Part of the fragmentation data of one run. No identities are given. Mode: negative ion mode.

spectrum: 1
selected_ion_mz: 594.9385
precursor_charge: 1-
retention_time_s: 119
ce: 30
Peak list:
* 76.8907; 75
* 77.0051; 59
* 115.9194; 100
* 146.9914; 59
* 165.9064; 67
* 190.0109; 67
* 209.9310; 84
* 212.0358; 61
* 222.8658; 61
* 354.1077; 67
* 406.1923; 63
* 451.0827; 60
* 463.2007; 70
* 494.3661; 68
$$$$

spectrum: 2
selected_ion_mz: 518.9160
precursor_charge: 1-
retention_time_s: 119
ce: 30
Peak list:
* 50.6575; 26
* 54.7159; 33
* 56.9103; 29
* 59.4122; 29
* 66.1296; 28
* 66.3326; 28
* 100.1533; 26
* 122.4824; 25
* 140.2136; 30
* 214.4245; 61
* 214.4369; 100
* 267.5843; 28
* 302.5995; 51
$$$$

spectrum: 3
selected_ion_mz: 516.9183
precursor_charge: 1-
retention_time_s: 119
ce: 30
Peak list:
* 52.9448; 86
* 68.0729; 96
* 162.7991; 98
* 219.1048; 100
* 325.7179; 95
* 410.1417; 94
* 493.2693; 97
$$$$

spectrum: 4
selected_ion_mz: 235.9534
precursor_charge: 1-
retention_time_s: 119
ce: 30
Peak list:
* 51.9992; 7
* 59.9307; 7
* 61.9532; 6
* 61.9873; 100
* 102.0411; 6
* 213.2325; 26
* 213.2449; 14
* 213.2553; 9
$$$$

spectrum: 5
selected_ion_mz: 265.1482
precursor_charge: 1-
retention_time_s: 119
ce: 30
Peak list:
* 77.0178; 8
* 96.9590; 20
* 114.9509; 9
* 219.8185; 8
* 225.0788; 8
* 265.1480; 100
$$$$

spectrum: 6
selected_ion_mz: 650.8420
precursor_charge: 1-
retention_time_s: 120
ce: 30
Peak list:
* 81.8982; 22
* 94.0092; 23
* 100.9326; 34
* 110.1091; 19
* 115.9197; 100
* 133.8316; 21
* 158.9747; 56
* 187.9429; 20
* 209.1124; 22
* 249.0029; 21
* 496.2240; 24
* 509.3923; 21
$$$$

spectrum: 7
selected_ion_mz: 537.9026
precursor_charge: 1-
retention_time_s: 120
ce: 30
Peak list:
* 61.9872; 100
* 67.0884; 28
* 84.9342; 26
* 101.0891; 31
* 253.2172; 64
$$$$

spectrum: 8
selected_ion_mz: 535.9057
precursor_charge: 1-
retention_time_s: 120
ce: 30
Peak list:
* 61.9600; 21
* 61.9873; 100
* 89.9972; 23
* 138.8548; 23
* 221.8944; 23
* 248.0039; 26
* 330.3123; 27
* 358.7229; 24
* 414.4557; 23
$$$$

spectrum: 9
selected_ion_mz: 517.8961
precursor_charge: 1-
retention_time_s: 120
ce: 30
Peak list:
* 50.9985; 38
* 61.9872; 100
* 145.8177; 39
* 152.9671; 36
* 182.2048; 35
* 252.9995; 37
* 314.3306; 40
* 325.2916; 40
* 363.2858; 37
* 386.3482; 41
* 490.6925; 35
* 500.7814; 38
$$$$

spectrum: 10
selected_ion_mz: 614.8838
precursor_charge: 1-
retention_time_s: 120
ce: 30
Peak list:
* 98.9175; 78
* 123.9964; 87
* 147.0360; 86
* 183.9587; 78
* 206.7655; 100
$$$$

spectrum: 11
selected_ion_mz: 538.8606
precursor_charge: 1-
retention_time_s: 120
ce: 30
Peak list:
* 202.1957; 98
* 237.1255; 100
* 257.7977; 94
* 269.8691; 96
* 497.0139; 91
$$$$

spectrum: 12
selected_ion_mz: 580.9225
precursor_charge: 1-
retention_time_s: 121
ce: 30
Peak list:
* 66.8878; 15
* 72.0482; 17
* 81.9039; 19
* 93.0284; 15
* 193.0564; 17
* 197.2483; 16
* 210.1788; 23
* 210.1901; 31
* 210.2033; 88
* 210.2204; 100
* 260.9251; 14
* 299.8780; 16
* 307.2575; 14
* 384.9904; 14
$$$$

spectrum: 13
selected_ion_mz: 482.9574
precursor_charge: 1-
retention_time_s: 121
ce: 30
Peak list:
* 53.9710; 15
* 60.1835; 15
* 152.6680; 15
* 189.3257; 15
* 213.0782; 100
* 224.2115; 15
* 302.5923; 17
* 302.6096; 17
$$$$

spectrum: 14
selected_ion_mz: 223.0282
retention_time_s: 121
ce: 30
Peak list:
* 63.9523; 5
* 161.9927; 6
* 176.9490; 8
* 223.0281; 100
$$$$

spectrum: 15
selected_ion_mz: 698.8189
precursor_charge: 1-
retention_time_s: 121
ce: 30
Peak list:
* 67.0648; 70
* 77.9240; 72
* 80.8952; 63
* 111.0333; 92
* 115.9196; 97
* 151.1328; 72
* 158.9747; 100
* 168.1439; 71
* 589.4284; 68
* 631.5684; 72
$$$$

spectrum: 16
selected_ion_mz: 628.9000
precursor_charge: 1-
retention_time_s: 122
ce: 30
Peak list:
* 210.0571; 18
* 210.0694; 81
* 210.0867; 100
* 210.1004; 28
* 210.1133; 15
* 272.8439; 13
* 436.1195; 13
* 526.4069; 14
* 580.8868; 15
* 613.4310; 14
$$$$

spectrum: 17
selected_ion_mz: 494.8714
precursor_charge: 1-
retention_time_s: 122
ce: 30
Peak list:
* 66.0075; 71
* 98.8757; 74
* 183.9382; 90
* 185.9766; 74
* 189.7780; 73
* 202.1526; 90
* 352.4224; 86
* 410.2610; 100
* 447.0761; 85
$$$$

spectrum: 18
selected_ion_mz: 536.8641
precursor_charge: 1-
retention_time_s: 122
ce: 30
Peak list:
* 97.8759; 80
* 107.0462; 89
* 209.2052; 92
* 326.7369; 92
* 342.8398; 100
$$$$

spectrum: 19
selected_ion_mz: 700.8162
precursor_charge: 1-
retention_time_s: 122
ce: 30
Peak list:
* 71.9760; 8
* 100.9325; 19
* 115.9196; 20
* 158.9747; 17
* 210.7704; 20
* 210.7825; 100
* 329.7858; 9
* 344.9111; 9
* 436.3228; 11
* 691.3157; 10
$$$$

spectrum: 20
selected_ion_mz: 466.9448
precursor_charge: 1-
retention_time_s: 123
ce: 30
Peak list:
* 50.6305; 44
* 50.6412; 31
* 50.6691; 29
* 63.8518; 31
* 75.4013; 31
* 85.3779; 28
* 93.4687; 28
* 102.9738; 36
* 214.4239; 100
* 214.4362; 66
* 214.4422; 33
* 215.0041; 35
* 302.6045; 36
* 324.7632; 38
$$$$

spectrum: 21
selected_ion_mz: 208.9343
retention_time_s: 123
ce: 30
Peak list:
* 54.9932; 52
* 83.0117; 58
* 85.0179; 52
* 112.9844; 100
* 191.0812; 48
$$$$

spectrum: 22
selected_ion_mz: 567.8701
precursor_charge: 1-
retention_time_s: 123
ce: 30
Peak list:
* 61.9873; 100
* 124.1189; 31
* 137.1587; 29
* 181.8015; 32
* 364.2522; 36
* 515.8315; 38
$$$$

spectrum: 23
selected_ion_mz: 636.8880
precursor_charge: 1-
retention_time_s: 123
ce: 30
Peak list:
* 75.0399; 8
* 93.9885; 9
* 100.9325; 13
* 115.9195; 28
* 127.0404; 10
* 133.9404; 12
* 154.8144; 10
* 210.0910; 16
* 210.0980; 67
* 210.1106; 100
* 234.1817; 9
* 288.2557; 11
* 512.4438; 11
* 611.0518; 13
$$$$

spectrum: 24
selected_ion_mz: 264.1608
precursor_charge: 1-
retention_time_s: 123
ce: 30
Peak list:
* 50.9861; 9
* 65.9975; 7
* 112.9439; 8
* 113.9383; 8
* 124.8729; 9
* 128.0092; 20
* 133.8349; 8
* 185.0161; 7
* 264.1605; 100
$$$$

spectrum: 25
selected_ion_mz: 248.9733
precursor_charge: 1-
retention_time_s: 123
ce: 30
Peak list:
* 81.0232; 1
* 112.9846; 1
* 248.9731; 100
$$$$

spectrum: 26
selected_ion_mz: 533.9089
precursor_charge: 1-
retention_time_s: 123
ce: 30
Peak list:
* 61.9872; 100
* 90.0655; 43
* 138.9853; 48
* 165.0900; 43
* 166.1508; 42
* 283.7823; 52
* 398.3284; 47
* 412.8745; 57
* 530.4992; 50
$$$$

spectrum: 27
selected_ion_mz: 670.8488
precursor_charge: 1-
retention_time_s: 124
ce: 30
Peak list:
* 60.9086; 54
* 100.9327; 100
* 102.0374; 58
* 218.2486; 67
* 663.1868; 61
$$$$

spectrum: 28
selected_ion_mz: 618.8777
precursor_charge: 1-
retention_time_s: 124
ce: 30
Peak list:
* 77.1121; 42
* 88.9775; 43
* 100.9324; 97
* 115.9196; 89
* 121.9187; 46
* 158.9744; 100
* 206.1353; 51
* 230.0997; 41
* 377.4006; 43
* 410.9545; 43
* 471.1809; 46
* 523.5798; 50
* 598.9985; 45
* 609.4123; 45
$$$$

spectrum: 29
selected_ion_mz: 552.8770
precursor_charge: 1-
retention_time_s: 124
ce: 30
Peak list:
* 50.6481; 34
* 65.8586; 31
* 79.8938; 28
* 87.9241; 28
* 119.5555; 32
* 144.3839; 30
* 147.3160; 29
* 214.4253; 100
* 214.4379; 49
* 232.6005; 31
* 302.5974; 40
* 333.5008; 29
* 391.5545; 31
* 487.1225; 35
$$$$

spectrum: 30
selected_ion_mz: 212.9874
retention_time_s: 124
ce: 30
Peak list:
* 68.9844; 4
* 68.9947; 10
* 112.9846; 23
* 118.9234; 22
* 128.0092; 100
* 146.9146; 4
* 166.9931; 7
* 168.9888; 34
* 180.9061; 13
* 210.0677; 4
* 210.1500; 16
* 210.1617; 45
* 210.1720; 7
* 210.1956; 4
$$$$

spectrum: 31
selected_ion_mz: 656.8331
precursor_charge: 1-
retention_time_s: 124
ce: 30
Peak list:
* 54.9016; 74
* 85.9205; 72
* 229.9798; 92
* 233.1736; 80
* 307.9625; 96
* 374.1368; 97
* 561.2339; 89
* 573.3196; 100
$$$$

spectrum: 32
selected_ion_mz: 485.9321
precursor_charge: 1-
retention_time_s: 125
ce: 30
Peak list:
* 59.0751; 7
* 61.9873; 27
* 158.8110; 8
* 160.2047; 7
* 162.0576; 8
* 177.1011; 7
* 178.0367; 8
* 210.2589; 100
* 258.2068; 7
* 269.1842; 9
* 358.8832; 8
$$$$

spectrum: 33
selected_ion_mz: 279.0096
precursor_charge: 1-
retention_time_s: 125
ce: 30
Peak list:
* 128.0092; 100
* 212.9566; 9
* 227.8522; 7
* 232.9246; 17
* 243.0218; 7
* 269.8066; 6
$$$$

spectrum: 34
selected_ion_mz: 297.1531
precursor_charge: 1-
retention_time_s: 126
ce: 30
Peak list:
* 63.0903; 3
* 75.8878; 3
* 232.9236; 5
* 234.1332; 3
* 265.2076; 4
* 297.1528; 100
$$$$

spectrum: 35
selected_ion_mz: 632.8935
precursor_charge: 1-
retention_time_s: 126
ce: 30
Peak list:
* 73.9784; 14
* 82.9386; 14
* 115.9196; 25
* 128.9778; 14
* 158.9747; 20
* 193.0699; 13
* 210.0550; 23
* 210.0715; 100
* 210.0894; 37
* 215.7929; 14
* 427.2506; 13
* 493.7657; 16
* 522.6858; 13
* 631.2390; 14
$$$$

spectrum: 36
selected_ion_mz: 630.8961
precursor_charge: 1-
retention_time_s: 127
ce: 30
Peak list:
* 54.0279; 76
* 94.9493; 82
* 221.7503; 100
* 399.0154; 87
* 470.6535; 90
* 493.2588; 87
* 529.6603; 83
* 555.0786; 92
* 568.1215; 97
$$$$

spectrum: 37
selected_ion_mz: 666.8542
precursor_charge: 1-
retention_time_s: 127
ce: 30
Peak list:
* 53.8964; 27
* 100.9325; 77
* 115.9197; 100
* 120.1476; 29
* 122.0366; 31
* 124.9380; 28
* 157.0664; 27
* 158.9745; 100
* 250.3122; 34
* 252.8650; 27
* 420.1472; 35
$$$$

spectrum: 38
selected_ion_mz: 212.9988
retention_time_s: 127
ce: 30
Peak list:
* 61.9873; 4
* 90.0779; 4
* 112.9846; 33
* 118.9233; 16
* 128.0092; 100
* 162.0616; 4
* 166.9928; 7
* 168.1744; 4
* 168.9887; 43
* 176.9485; 8
* 180.9060; 9
$$$$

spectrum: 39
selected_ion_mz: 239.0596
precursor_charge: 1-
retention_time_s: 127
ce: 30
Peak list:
* 61.9872; 4
* 68.9994; 3
* 91.0209; 8
* 93.0167; 4
* 93.0216; 3
* 138.8357; 3
* 147.1779; 3
* 155.8047; 3
* 180.0309; 3
* 195.1385; 8
* 210.2140; 46
* 223.0280; 100
$$$$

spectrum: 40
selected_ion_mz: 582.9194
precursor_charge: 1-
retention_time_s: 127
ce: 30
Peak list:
* 51.9181; 47
* 68.0446; 58
* 100.9324; 85
* 115.9197; 100
* 152.1942; 47
* 158.9743; 51
* 231.1090; 48
* 351.2783; 55
* 384.7728; 61
* 484.2227; 52
$$$$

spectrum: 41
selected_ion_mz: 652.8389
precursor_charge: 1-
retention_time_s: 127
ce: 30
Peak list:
* 79.0498; 21
* 92.1034; 24
* 100.9326; 67
* 115.9198; 100
* 158.9747; 80
* 258.8074; 24
* 310.7978; 22
* 319.2335; 23
* 326.0662; 24
* 356.3863; 27
* 437.4128; 26
* 442.3268; 27
* 461.4255; 25
* 468.7605; 25
$$$$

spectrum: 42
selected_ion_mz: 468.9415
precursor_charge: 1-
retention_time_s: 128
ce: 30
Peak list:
* 129.0192; 80
* 136.0977; 94
* 145.9875; 84
* 158.1842; 100
* 227.1656; 85
* 278.1549; 91
* 353.1392; 92
$$$$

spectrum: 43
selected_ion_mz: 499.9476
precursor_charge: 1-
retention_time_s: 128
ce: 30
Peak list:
* 61.9872; 55
* 104.9053; 25
* 125.8343; 21
* 178.9176; 28
* 221.0081; 24
* 259.2431; 22
* 303.2330; 100
$$$$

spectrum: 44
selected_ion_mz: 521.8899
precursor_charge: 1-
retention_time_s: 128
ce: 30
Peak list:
* 61.9872; 100
* 142.0609; 23
* 148.9127; 24
* 181.0576; 24
* 191.1097; 23
* 224.2282; 27
* 370.0506; 26
* 430.8330; 26
$$$$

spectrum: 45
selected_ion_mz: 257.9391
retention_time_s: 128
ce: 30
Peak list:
* 98.9487; 4
* 104.0206; 4
* 123.8491; 4
* 128.0093; 7
* 138.8656; 4
* 147.0856; 6
* 147.9558; 5
* 215.2257; 4
* 249.0748; 4
* 257.9391; 100
$$$$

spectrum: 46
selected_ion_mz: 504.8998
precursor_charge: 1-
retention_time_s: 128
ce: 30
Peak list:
* 128.9974; 18
* 137.8424; 17
* 144.0428; 19
* 221.8985; 18
* 279.2328; 55
* 280.2363; 100
* 325.0970; 18
* 426.9964; 24
* 432.8232; 19
$$$$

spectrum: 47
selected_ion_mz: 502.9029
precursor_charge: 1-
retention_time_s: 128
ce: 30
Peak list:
* 52.1336; 21
* 59.1645; 18
* 67.8479; 17
* 73.2740; 17
* 100.1590; 20
* 100.5033; 19
* 108.7572; 17
* 170.2241; 19
* 243.8291; 21
* 246.6255; 21
* 263.2627; 18
* 274.4940; 19
* 302.5999; 100
* 430.3640; 18
$$$$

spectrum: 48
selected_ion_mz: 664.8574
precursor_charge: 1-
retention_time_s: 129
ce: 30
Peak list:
* 75.0366; 23
* 100.9324; 65
* 109.9018; 22
* 115.9196; 100
* 158.9742; 56
* 271.1875; 23
* 290.2351; 27
* 360.1292; 24
* 380.8211; 24
* 390.8028; 24
* 508.1973; 26
* 510.0161; 24
* 515.2069; 29
$$$$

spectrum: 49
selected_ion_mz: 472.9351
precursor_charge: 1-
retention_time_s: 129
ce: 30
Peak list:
* 72.0170; 92
* 105.9060; 93
* 125.9140; 94
* 132.1116; 100
$$$$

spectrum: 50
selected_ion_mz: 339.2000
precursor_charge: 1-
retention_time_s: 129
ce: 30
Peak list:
* 64.0652; 2
* 189.0912; 2
* 258.2556; 2
* 259.9456; 2
* 339.1997; 100
$$$$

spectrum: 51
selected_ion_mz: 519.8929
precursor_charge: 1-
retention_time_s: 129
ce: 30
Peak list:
* 61.9873; 100
* 78.8772; 26
* 90.9298; 25
* 111.0937; 27
* 112.9393; 28
* 116.0902; 25
* 157.1216; 24
* 176.1735; 26
* 277.9462; 28
* 308.0310; 26
* 483.1614; 29
$$$$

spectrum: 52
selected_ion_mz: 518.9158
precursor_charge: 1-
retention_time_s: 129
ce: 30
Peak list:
* 55.0008; 61
* 58.9260; 64
* 108.9517; 71
* 162.0926; 100
* 229.1255; 87
* 319.9612; 76
* 324.3213; 82
* 482.0392; 78
$$$$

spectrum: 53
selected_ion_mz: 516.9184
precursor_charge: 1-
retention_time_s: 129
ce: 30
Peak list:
* 91.9382; 6
* 93.0883; 7
* 136.1281; 6
* 210.2074; 100
* 336.1820; 6
* 395.1777; 6
* 409.9940; 6
* 421.9301; 7
$$$$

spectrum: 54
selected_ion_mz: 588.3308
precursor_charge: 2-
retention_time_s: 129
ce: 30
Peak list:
* 101.1057; 23
* 104.3412; 22
* 120.2362; 21
* 162.0831; 23
* 214.4357; 100
* 230.5254; 22
* 252.2007; 26
* 264.1757; 23
* 264.2120; 21
* 302.6048; 31
* 303.2331; 93
* 403.0615; 22
* 647.1028; 23
* 900.6891; 23
$$$$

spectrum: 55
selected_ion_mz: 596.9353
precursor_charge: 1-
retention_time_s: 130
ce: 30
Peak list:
* 54.9069; 22
* 57.0062; 22
* 100.9324; 33
* 101.8988; 25
* 115.9197; 21
* 176.0391; 23
* 210.1402; 24
* 210.1627; 100
* 210.1876; 26
* 216.0459; 25
* 219.8690; 23
* 403.4763; 24
* 404.2486; 27
* 525.6915; 29
$$$$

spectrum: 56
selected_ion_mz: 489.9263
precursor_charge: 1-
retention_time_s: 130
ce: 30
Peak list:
* 61.9873; 100
* 66.9499; 35
* 71.0352; 40
* 282.3029; 40
$$$$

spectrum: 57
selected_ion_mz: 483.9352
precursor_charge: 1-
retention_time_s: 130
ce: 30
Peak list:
* 61.9872; 100
* 77.0566; 34
* 93.9969; 34
* 131.9726; 39
* 301.8258; 37
* 317.0948; 34
* 408.6980; 44
* 410.4720; 35
* 457.8850; 35
* 466.3260; 38
$$$$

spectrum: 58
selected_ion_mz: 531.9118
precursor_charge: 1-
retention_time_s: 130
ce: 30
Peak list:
* 53.9447; 49
* 61.9873; 100
* 73.9974; 55
* 162.0868; 52
* 186.1954; 54
* 217.0750; 49
* 261.1565; 47
* 281.2390; 49
* 399.0809; 55
* 470.7842; 59
$$$$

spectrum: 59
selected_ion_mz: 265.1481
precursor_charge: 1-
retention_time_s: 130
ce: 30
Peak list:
* 93.0472; 8
* 96.9589; 22
* 246.0025; 11
* 265.1476; 100
$$$$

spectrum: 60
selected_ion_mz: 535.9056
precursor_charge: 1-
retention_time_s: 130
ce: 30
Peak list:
* 61.9873; 100
* 64.0739; 23
* 72.0870; 29
* 100.0273; 24
* 117.1086; 24
* 153.8331; 26
* 184.0192; 25
* 214.0912; 25
* 299.2771; 26
* 330.1033; 27
* 438.9978; 27
* 527.7797; 25
$$$$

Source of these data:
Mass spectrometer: Thermo Q Exactive HF-X Orbitrap
Preparation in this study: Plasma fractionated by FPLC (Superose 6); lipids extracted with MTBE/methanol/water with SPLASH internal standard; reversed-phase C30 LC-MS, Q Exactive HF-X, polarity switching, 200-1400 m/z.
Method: reversed phase C30, polarity switching
Run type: pooled QC
Run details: sec fraction: QC Pool; material: Blood (plasma); chromatography: Reversed phase; Thermo Accucore C30 (150 x 2.1 mm, 2.6 µm)
Title: Lipidomics characterization from plasma VLDL fractions isolated from human PNPLA3 wild type and human PNPLA3(I148M) knock in mice.
Repository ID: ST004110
